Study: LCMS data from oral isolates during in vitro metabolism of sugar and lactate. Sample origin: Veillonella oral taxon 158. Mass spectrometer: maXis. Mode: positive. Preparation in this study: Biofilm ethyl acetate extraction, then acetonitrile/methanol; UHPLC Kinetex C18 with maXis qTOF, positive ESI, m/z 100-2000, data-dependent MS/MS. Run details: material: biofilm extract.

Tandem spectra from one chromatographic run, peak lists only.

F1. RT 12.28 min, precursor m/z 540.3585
540.3547 100
256.2602 11
311.2898 6
312.2964 6
538.5316 6
146.1006 5
538.4068 5
495.3780 5
156.0775 4
284.2911 4
283.2168 4
439.3550 4
178.1710 4
237.1667 4
222.0068 4
404.9048 4
537.8575 4
149.1327 4
351.2879 4
135.0087 4
200.9503 4
361.0833 4

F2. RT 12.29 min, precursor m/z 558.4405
256.2630 100
558.4354 97
257.2645 20
173.0753 13
102.0905 9
185.1258 8
493.3113 7
407.3393 6
259.9075 6
556.1541 6
182.0437 6
518.3298 6
321.1245 6
352.3106 6
382.2951 6
180.0968 5
352.1052 5
264.1761 5
137.1328 5
256.1926 5
303.1660 5
525.3675 5

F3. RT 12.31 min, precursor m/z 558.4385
256.2628 100
558.4329 69
257.2654 15
398.3478 7
556.4972 7
150.1234 5
258.2773 5
134.9993 4
451.4424 4
121.0171 4
524.4097 4
556.3228 4
320.1337 4
496.3170 4
359.0325 4
137.0069 4
354.8402 4
394.2078 4
130.0032 4
323.1961 4
326.2301 4
350.9893 4

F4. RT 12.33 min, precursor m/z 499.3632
499.3602 100
497.3582 15
496.8349 13
496.3552 9
226.9486 8
175.0948 7
461.2931 6
496.3968 6
100.1140 6
117.0890 6
286.2019 6
136.0860 6
172.1160 6
207.0925 6
455.1754 6
358.2448 5
479.3417 5
219.1691 5
243.1222 5
150.1308 5
395.1527 5
432.8341 5

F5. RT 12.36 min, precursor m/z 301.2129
301.2104 100
258.2506 59
240.2403 17
276.2616 12
199.1117 9
94.0767 8
130.1371 8
257.2480 8
299.2732 8
199.1482 8
259.2547 8
111.1180 7
139.1350 7
189.0237 7
208.1708 7
117.0891 7
188.1682 7
260.0679 7
110.1091 7
252.8672 7
283.2435 7
205.1240 7

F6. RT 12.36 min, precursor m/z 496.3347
496.3359 100
493.3273 46
494.3330 22
482.3433 8
477.3286 7
217.0999 7
242.8302 7
479.1719 7
494.5724 6
207.2071 6
493.2819 6
116.0534 6
365.2991 6
494.4595 6
453.2952 6
411.3055 6
355.1965 5
457.3517 5
463.2829 5
255.1711 5
381.2023 5
448.7825 5

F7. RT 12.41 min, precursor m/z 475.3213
475.3172 100
250.1793 32
473.3034 29
172.1142 28
221.1808 23
472.2989 21
236.1606 20
473.0974 15
473.6682 13
173.1289 13
472.7807 13
215.1776 13
341.3476 12
267.1896 12
164.1045 11
448.3189 11
266.1678 11
364.1870 11
391.2814 11
436.1529 11
180.0968 10
362.3209 10

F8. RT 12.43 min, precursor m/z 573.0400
573.0349 100
399.9169 33
401.9109 23
191.9999 21
116.0528 17
306.0226 17
570.5107 11
237.9825 11
328.9208 11
271.2419 10
543.4473 10
302.1653 10
121.0171 10
233.1838 10
302.9337 10
200.0282 10
529.3297 10
150.1259 9
164.0688 9
189.1523 9
287.1960 9
112.0219 9

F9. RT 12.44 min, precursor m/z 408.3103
250.1766 100
221.1744 81
184.0741 76
236.1619 50
265.2716 29
264.2670 27
222.1741 24
266.1725 24
251.1772 23
362.3006 22
248.1596 22
220.1618 21
137.0791 20
192.1320 20
223.1765 20
406.3494 20
150.0899 17
151.0955 17
283.2916 16
398.3382 15
237.1608 15
304.2688 14

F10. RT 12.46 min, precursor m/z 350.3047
350.3016 100
329.2508 30
311.2340 24
309.2147 18
184.0743 17
327.2265 15
348.2803 13
318.7465 12
319.7350 12
309.7329 11
264.2699 10
261.0605 10
256.2596 9
312.2364 9
170.9951 9
348.3063 8
196.1154 8
310.7530 8
214.9091 8
346.2146 8
312.0137 7
291.1149 7

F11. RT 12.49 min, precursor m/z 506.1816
506.1754 100
504.4413 10
226.9653 8
464.3473 8
215.1629 8
465.3714 8
378.7620 8
441.1127 7
212.1521 7
475.2970 7
218.0891 7
394.2156 7
167.9948 7
482.3703 7
309.2182 7
216.9180 6
439.3172 6
474.1056 6
447.3500 6
448.3608 6
504.3824 6
406.3275 6

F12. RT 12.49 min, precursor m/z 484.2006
484.1975 100
424.1378 74
441.1297 45
396.1452 40
442.1346 30
425.1440 26
443.1264 22
172.1128 21
398.1556 19
426.1396 17
481.3407 16
482.3549 13
116.0525 12
368.0716 11
430.2501 11
481.5504 11
397.1466 11
342.0927 10
232.1766 10
482.4746 10
481.6537 10
287.0172 9

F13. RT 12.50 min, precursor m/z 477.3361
439.1337 100
477.3326 91
475.3185 85
475.4168 18
270.9788 17
475.0984 14
437.3069 13
150.1259 13
440.3314 12
228.1374 11
433.2647 11
315.9880 11
437.8043 11
277.0445 10
311.3074 10
167.9908 10
403.3323 10
474.4090 10
117.0589 9
161.0947 9
438.3458 9
439.3521 9

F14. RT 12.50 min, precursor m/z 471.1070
471.1050 100
172.1168 29
469.3553 22
393.3112 19
247.1600 17
136.0860 17
221.1860 14
270.9796 14
304.0743 14
367.3002 13
124.1237 13
150.1210 13
310.7459 13
136.1115 13
286.0336 13
135.1173 13
288.2086 13
312.6890 13
183.1785 13
251.1905 12
339.2658 12
175.1080 12

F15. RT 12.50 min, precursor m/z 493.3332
493.3276 100
491.3099 22
310.7459 17
299.1560 16
490.2304 16
226.9383 15
234.1542 15
269.9715 15
449.2933 15
301.1455 15
381.3537 14
282.2695 14
135.0028 14
186.1316 14
490.2961 14
140.0307 13
186.0122 13
459.3118 13
460.2549 13
231.0945 12
381.2740 12
474.3093 12

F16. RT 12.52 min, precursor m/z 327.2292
327.2260 100
286.3095 22
310.3158 20
284.2893 16
221.0705 10
175.1527 10
266.2566 10
325.2601 10
293.2408 9
135.1219 9
289.2501 9
248.2374 9
312.2949 9
303.1969 8
325.2063 8
288.1478 8
265.1406 8
224.2182 8
247.2381 8
284.2659 7
291.1521 7
311.2301 7

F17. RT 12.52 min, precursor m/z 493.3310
493.3276 100
491.3095 50
490.4362 15
475.3269 15
477.3310 14
310.3074 13
311.2968 12
490.2952 12
97.1101 11
459.2860 10
251.1431 10
432.2875 10
249.1098 10
158.9573 10
427.9661 10
339.1961 10
453.2878 10
454.1949 10
445.2057 9
491.4396 9
353.2486 9
121.1068 9

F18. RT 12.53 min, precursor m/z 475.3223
475.3192 100
473.3049 29
433.2784 15
473.0983 14
172.1168 10
459.3330 9
444.2362 8
288.0346 7
381.2798 7
354.2143 7
210.1451 7
432.3387 7
457.2496 7
196.0930 6
262.1483 6
270.9796 6
435.3674 6
373.1743 6
116.0523 6
167.9947 6
285.2632 6
455.3560 6

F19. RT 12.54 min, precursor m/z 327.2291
327.2284 100
168.1804 15
286.3097 14
208.0499 14
165.1308 13
285.2709 13
98.9742 13
195.1715 13
312.3026 13
137.1313 12
256.1349 12
325.3300 12
266.2531 11
178.1627 11
249.2605 11
299.3176 10
231.1125 10
283.2565 10
311.2989 10
227.0521 10
258.9358 10
175.1447 10

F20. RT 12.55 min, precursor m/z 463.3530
463.3504 100
461.3107 7
460.3959 6
424.0676 5
423.2524 5
269.0793 5
135.0894 5
229.1531 5
461.3799 5
313.2097 5
190.0838 5
289.2195 5
270.0988 4
460.4447 4
448.4489 4
311.3177 4
460.3248 4
107.0811 4
309.2844 4
268.0715 4
241.0870 4
331.3105 4

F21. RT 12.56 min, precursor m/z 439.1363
310.3081 100
172.1152 52
437.3256 39
399.1905 19
437.3841 18
116.0532 16
399.2685 16
138.1413 15
311.3062 15
437.1837 15
171.1147 14
175.1557 14
113.0605 13
204.0942 13
109.1006 13
437.4163 12
140.1414 12
225.1310 12
299.2488 12
257.2234 11
252.9787 11
254.1862 11

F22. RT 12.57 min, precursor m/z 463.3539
463.3476 100
461.3428 15
310.3076 10
461.3867 10
399.1927 9
461.3073 9
270.9762 8
423.3303 7
445.3189 7
461.0106 7
407.2142 7
460.3613 7
184.0737 7
279.1650 7
430.3076 7
175.0789 7
422.3318 7
135.0802 6
201.1583 6
326.8879 6
419.2917 6
431.7992 6

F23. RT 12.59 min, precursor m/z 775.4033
399.1925 100
172.1158 74
400.1965 34
116.0522 27
401.1866 20
173.1188 20
184.0728 9
174.1160 5
465.3150 4
465.4180 4
773.4742 4
463.3444 3
415.1982 3
725.5356 3
185.0780 3
402.1948 3
397.2757 2
125.0032 2
428.8226 2
161.0971 2
95.0830 2
229.1230 2

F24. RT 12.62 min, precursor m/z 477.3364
439.1306 100
477.3311 69
475.3225 35
172.1168 22
440.1281 19
474.4123 15
116.0532 11
390.2382 8
475.3962 8
462.2803 8
417.3119 7
365.3076 7
135.1102 7
204.0889 7
233.1561 7
474.2783 7
123.1168 6
161.0920 6
391.1430 6
139.9223 6
184.0790 6
191.1030 6

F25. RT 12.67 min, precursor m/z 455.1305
415.1866 100
416.1877 35
172.1167 15
116.0550 14
435.3188 13
352.1071 12
453.3325 10
204.0824 9
381.3297 9
452.4205 9
417.1874 8
453.5170 8
157.0907 7
452.3299 7
255.1673 7
159.1182 7
437.3316 7
107.0851 7
149.1372 7
208.0784 7
271.2052 7
251.1742 6

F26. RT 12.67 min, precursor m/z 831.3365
439.1307 100
172.1151 67
441.1287 54
440.1362 25
415.1837 22
184.0718 22
440.4380 20
116.0535 18
442.1298 14
393.2031 13
204.0858 10
438.4055 10
394.2029 10
652.5987 8
447.3562 7
443.1191 7
264.2657 7
384.0555 7
828.6962 7
439.5096 6
397.0781 6
264.0525 6

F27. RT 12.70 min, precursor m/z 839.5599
447.3541 100
415.1855 85
448.3570 32
172.1147 24
416.1886 21
417.1827 11
116.0517 5
449.3525 5
418.1840 4
836.6653 4
653.5969 4
184.0709 4
835.6698 3
421.3345 3
173.1165 3
654.6403 3
837.6760 3
654.5928 3
839.5671 3
146.9817 2
243.0721 2

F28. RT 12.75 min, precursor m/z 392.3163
392.3136 100
184.0744 10
351.2710 7
264.2638 6
371.7794 5
179.1069 5
236.2321 5
329.2666 5
204.0816 5
176.1520 4
117.0586 4
173.1197 4
193.0944 4
172.1116 4
311.3138 4
212.1517 4
390.2344 4
124.1190 4
322.3051 4
326.1431 4
197.1363 4
256.2206 4

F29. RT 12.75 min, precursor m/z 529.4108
529.4037 100
489.0996 14
491.3151 11
244.1912 10
423.1578 10
527.4414 10
487.1028 9
483.3708 8
309.2770 8
351.2198 8
505.1736 8
174.9364 7
491.0802 7
526.4705 7
156.1383 7
453.3420 7
527.4886 7
244.1650 7
302.9296 7
489.3176 7
490.3528 7
281.2385 7

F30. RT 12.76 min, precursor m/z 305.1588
305.1543 100
247.2377 10
151.1319 9
276.1568 9
169.1028 8
303.1721 7
271.1134 7
289.1476 7
159.1126 7
222.1248 6
165.1255 6
303.1374 6
285.0208 6
246.2404 6
273.2542 6
303.2345 5

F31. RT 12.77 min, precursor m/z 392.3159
392.3112 100
184.0740 15
264.2674 11
238.1567 9
219.1271 8
380.7619 8
384.3118 8
136.9319 7
371.7635 7
107.9662 7
173.1156 7
134.9988 6
172.1185 6
254.9762 6
116.0465 6
341.1404 6
390.2791 6
377.2826 6
273.0169 6
385.8466 5
141.0164 5
354.2880 5

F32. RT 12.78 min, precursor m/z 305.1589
305.1556 100
153.0953 6
237.1626 6
250.0648 6
202.0733 6
229.1977 6
259.1305 6

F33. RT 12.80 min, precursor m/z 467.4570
467.4507 100
465.3338 59
464.4185 30
465.4255 21
109.1023 16
464.3284 13
465.2594 13
183.1821 12
172.1137 11
391.3507 10
435.2206 10
128.1368 10
329.2047 10
160.1206 10
255.9272 10
298.2743 10
465.3846 10
299.9821 9
447.3122 9
381.3181 9
159.1164 9
450.8405 9

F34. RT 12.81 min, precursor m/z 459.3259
459.3202 100
457.3110 14
419.2887 10
417.2743 10
168.9913 7
457.1459 6
456.4484 6
241.1636 6
191.1356 6
422.2896 6
289.2458 6
373.3499 6
117.0778 6
305.2091 6
436.8163 6
172.1134 5
295.2301 5
310.1556 5
384.3000 5
439.3531 5
150.1250 5
171.1090 5

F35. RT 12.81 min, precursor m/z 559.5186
559.5129 100
233.0153 31
556.4764 24
169.9681 21
282.2384 21
329.1722 20
330.8461 20
163.1365 20
149.1321 19
156.1316 19
557.4641 19
349.1783 18
357.0128 18
520.4457 18
257.9241 18
121.0999 18
174.9783 17
285.0203 17
245.2012 17
184.0759 17
258.0712 17
273.2537 17

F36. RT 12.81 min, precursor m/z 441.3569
439.3975 100
401.2737 93
439.3505 75
335.2625 55
439.1295 55
165.1329 53
439.5100 53
110.0982 51
217.1518 51
184.2163 50
356.3362 49
425.3502 49
149.0981 48
228.0301 48
422.2774 48
95.0847 47
138.1268 46
403.2948 46
161.1270 46
195.1348 46
269.1863 46
366.2850 46

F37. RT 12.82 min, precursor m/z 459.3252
459.3227 100
457.3105 7
137.1300 7
456.3643 7
417.2664 6
219.1419 5
457.4484 5
255.2147 5
404.3469 5
279.2808 4
254.1856 4
285.2221 4
295.1721 4
349.2678 4
441.3770 4
292.0757 4
425.3669 4
309.1823 4
401.3152 4
423.3580 4
136.0948 4
187.1071 4

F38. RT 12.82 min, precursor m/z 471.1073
471.1031 100
172.1134 61
469.4561 38
468.4523 27
469.3229 22
453.3424 18
183.1241 14
415.3336 14
173.1169 14
285.2356 13
336.9265 13
434.3080 12
131.0897 12
286.0428 12
116.0545 11
189.1626 11
195.9977 11
195.1016 11
237.1597 11
400.3111 11
143.0800 10
123.1144 10

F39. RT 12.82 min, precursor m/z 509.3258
467.1913 100
150.1263 62
466.2023 61
465.1993 60
468.2076 54
507.4781 51
467.3120 51
472.1129 42
463.3027 41
506.3681 41
172.1161 40
216.1501 40
296.0870 39
471.3651 36
448.3426 35
448.9328 35
213.1498 35
238.1568 35
260.9439 34
294.0892 34
173.1169 34
507.3442 34

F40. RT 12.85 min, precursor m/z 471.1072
471.1009 100
172.1141 48
116.0522 23
469.4547 19
173.1184 14
195.1377 12
306.1418 11
203.1754 11
217.1577 10
468.4474 10
368.3029 9
201.1268 9
232.1933 9
264.9196 9
286.0394 9
121.0605 9
128.1375 9
161.0917 8
191.0972 8
344.3311 8
397.1676 8
468.3517 8

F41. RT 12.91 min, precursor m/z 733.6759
184.0717 100
589.5547 62
431.1644 53
378.2939 23
730.5663 22
432.1680 17
730.6626 17
591.5634 16
326.3473 15
731.5797 15
433.1640 14
185.0765 13
309.2962 13
564.4282 12
389.2848 12
656.5667 12
229.0800 12
172.1158 11
255.2017 11
383.1770 11
350.2946 11
296.3251 11

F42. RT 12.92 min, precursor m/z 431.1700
431.1671 100
227.0785 91
172.1161 22
245.0896 10
116.0538 10
228.0803 9
229.0750 9
428.4279 3
226.9540 3
247.0809 2
117.0567 2
173.1187 2

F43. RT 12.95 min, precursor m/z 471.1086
471.1129 100
431.1725 79
172.1178 31
116.0544 26
227.0804 25
432.1753 21
433.1675 21
264.0560 16
468.4591 13
200.9559 12
468.3684 11
469.3809 10
434.1649 10
173.1246 10
433.3152 9
318.0144 8
469.3295 8
368.3232 8
207.2199 8
356.3074 8
238.0181 8
268.9350 8

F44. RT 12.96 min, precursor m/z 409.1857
172.1187 100
204.0915 29
116.0550 15
173.1217 13
205.0937 5
174.1137 4
206.0887 4
128.1442 3
264.2716 3
184.0762 3

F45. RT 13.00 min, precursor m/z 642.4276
642.4233 100
150.1269 11
265.2744 9
640.4173 8
264.2681 8
217.1041 7
252.2741 7
640.5821 7
621.6019 6
640.5287 6
598.4770 6
268.0305 6
236.0622 6
622.6022 6
639.5657 6
256.1902 5
237.0723 5
323.2401 5
509.3359 4
359.2176 4
133.0827 4
343.1416 4

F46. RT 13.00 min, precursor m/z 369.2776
369.2761 100
298.9850 12
328.2328 10
213.1192 9
252.8659 9
218.9165 9
210.9718 9
367.3062 8
367.1604 8
204.0827 8
310.3016 8
325.2972 8
174.1119 8
324.2894 7
340.1730 6
349.1956 6
366.2952 6
356.0608 5

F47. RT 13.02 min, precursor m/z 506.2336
506.2266 100
504.4366 54
172.1145 15
172.9884 14
302.1377 12
465.3268 7
503.4315 6
464.3473 6
436.3414 6
273.0941 5
116.0482 5
466.3328 5
469.3612 4
463.3257 4
260.0898 4
282.2722 4
304.1663 4
248.1953 4
464.3044 4
204.0780 4
463.2929 4
173.1191 3

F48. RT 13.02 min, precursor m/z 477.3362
477.3292 100
475.3170 41
475.0952 10
270.9744 6
172.1098 5
211.1491 4
179.1834 4
383.2466 4
475.3876 4
310.3113 4
236.0509 3
447.3096 3
474.2979 3
200.9542 3
205.0743 3
265.9630 3
455.2874 3
137.1366 3
200.1143 3
433.3466 3
260.2075 3
242.1624 3

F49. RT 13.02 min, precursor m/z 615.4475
615.4403 100
613.4525 22
478.3504 12
173.0729 11
150.1274 11
428.3299 10
295.0562 10
613.2780 10
612.2700 10
612.5562 9
206.0104 9
149.0613 7
174.0919 7
454.1077 7
613.3773 7
151.1296 7
219.1767 7
322.2448 7
136.1139 7
477.3280 7
506.2541 6
137.1296 6

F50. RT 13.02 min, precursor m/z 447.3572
167.9923 100
169.9911 18
168.9964 16
405.2748 8
245.2228 8
123.1216 8
105.0699 7
226.9514 7
191.0912 7
151.1069 6
310.3022 6
165.1249 6
136.1084 6
113.0938 6
381.3073 5
172.1098 5
281.2758 5
372.3193 5
243.0490 5
312.9547 5
401.2783 5
197.1524 5

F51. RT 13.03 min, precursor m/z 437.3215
437.3166 100
435.3183 26
367.3159 25
403.3330 25
435.3964 24
268.2601 22
119.0845 18
419.3257 16
281.2257 14
135.1165 14
421.3366 14
434.3876 12
162.1514 12
145.1007 12
123.1118 11
157.0627 11
173.0929 11
301.2060 11
418.3164 11
398.0794 11
163.1133 10
183.1182 10

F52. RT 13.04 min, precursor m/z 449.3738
449.3685 100
167.9922 54
447.3473 11
168.9954 10
310.3051 4
150.1291 3
169.9867 3
381.2895 3
138.0962 2
149.1415 2
158.9640 2
212.1220 2
125.0961 2
245.1915 2
411.2660 2
193.1601 2
278.1637 2
329.2113 2
225.1001 2
107.9680 2
195.1734 2
324.2901 2

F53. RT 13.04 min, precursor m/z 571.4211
569.4448 100
150.1295 31
136.1108 22
335.1526 21
569.4003 18
568.5695 17
504.4565 17
569.5648 16
120.0834 16
565.3357 16
462.3340 15
147.1166 15
568.4838 15
261.1426 15
133.0885 15
169.0945 13
249.1525 13
515.4265 13
502.3846 12
269.0357 12
553.4329 12
503.0495 12

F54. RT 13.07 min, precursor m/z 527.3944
527.3882 100
525.4432 30
524.5173 8
487.3902 6
525.5012 4
525.6088 4
485.3744 4
461.3385 4
463.1380 4
489.3294 4
525.3748 3
525.2917 3
525.3401 3
139.1319 3
486.3683 3
524.6177 3
165.0893 3
481.3240 3
146.1070 3
147.1167 3
216.1497 3
281.0191 3

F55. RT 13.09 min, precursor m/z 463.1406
461.3354 100
259.0472 30
172.1141 21
139.1357 19
460.3266 18
236.0594 14
227.0709 13
423.3246 9
310.3097 8
116.0519 8
228.0811 6
329.2366 6
421.2891 6
265.2173 6
174.1131 6
97.0979 5
123.1053 5
181.0479 5
237.0551 5
382.2206 5
167.9888 5
213.0885 5

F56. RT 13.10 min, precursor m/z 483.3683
481.3556 100
480.4467 69
481.5465 58
226.2150 50
150.1295 38
480.3480 37
172.1140 31
440.3029 31
282.2671 31
481.4503 30
425.2996 29
441.3102 29
464.2406 28
381.3170 25
421.3287 25
445.3760 25
445.2897 25
443.2768 23
183.1130 23
300.2951 22
218.0999 21
281.9407 20

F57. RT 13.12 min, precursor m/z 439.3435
439.3432 100
437.3090 46
236.0581 40
172.1120 30
436.3882 25
310.3084 22
271.2074 19
421.3431 18
437.3387 18
420.3346 17
419.3211 17
422.3490 16
201.1375 15
135.1188 14
248.1080 14
149.1366 13
279.1994 13
311.3231 13
361.2888 13
212.1595 12
215.1733 12
325.1757 12

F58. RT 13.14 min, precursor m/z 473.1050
473.0987 100
471.0993 90
471.2432 87
172.1144 63
116.0508 38
471.3292 23
471.3657 19
128.1415 17
270.9737 17
417.2731 12
306.0927 11
471.4659 10
288.0332 10
435.3141 9
286.0341 9
167.9903 9
463.3054 9
226.9552 8
394.3513 8
429.2982 8
427.2885 8
135.0021 8

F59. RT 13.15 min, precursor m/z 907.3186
485.1158 100
487.1092 61
172.1154 42
486.1189 41
471.0972 40
501.1237 37
226.9457 34
116.0512 23
473.0935 22
778.5797 18
272.8747 17
197.9746 16
499.1383 16
175.9558 15
466.3282 15
411.3144 15
485.0661 15
905.6097 15
495.3520 14
579.5145 14
474.1071 14
474.9391 13

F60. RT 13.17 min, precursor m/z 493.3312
491.3646 100
491.3087 42
490.4332 25
491.4412 22
150.1250 16
477.3196 13
478.3276 13
431.3422 12
455.2917 12
216.0907 11
435.2855 11
156.1335 10
311.3123 10
209.2013 10
381.3432 10
101.0714 10
172.1147 10
338.1353 10
449.3765 10
450.3192 10
408.2685 10
490.1212 9

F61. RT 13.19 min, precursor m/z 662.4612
662.4557 100
150.1276 92
660.5760 86
311.2892 82
359.2165 79
519.4389 71
520.4383 60
659.4147 41
360.2176 31
660.4517 30
660.6181 29
375.2000 25
659.4561 25
623.4266 25
325.2133 24
660.5247 24
521.4543 24
523.4755 23
659.5758 23
462.3136 23
135.1145 22
617.4498 21

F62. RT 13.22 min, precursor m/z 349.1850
349.1824 100
236.9371 12
312.3306 11
309.1697 9
131.0015 9
347.1823 9
184.0687 9
334.1524 8
212.1756 8
347.2156 8
146.1007 7
158.9626 7
309.2012 6
347.1563 6
264.2798 6
303.2287 6
289.1965 5
222.9747 5
309.2467 4
346.2373 4

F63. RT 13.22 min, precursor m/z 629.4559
629.4523 100
627.4337 71
173.0779 65
172.1155 36
359.2161 33
626.4307 21
627.5366 19
477.3387 18
626.5572 17
150.1290 16
511.3753 14
613.4079 13
512.3713 13
164.1455 12
230.1278 12
288.2564 11
325.1789 11
433.3276 11
123.0399 11
312.1935 11
459.3381 11
559.4166 11
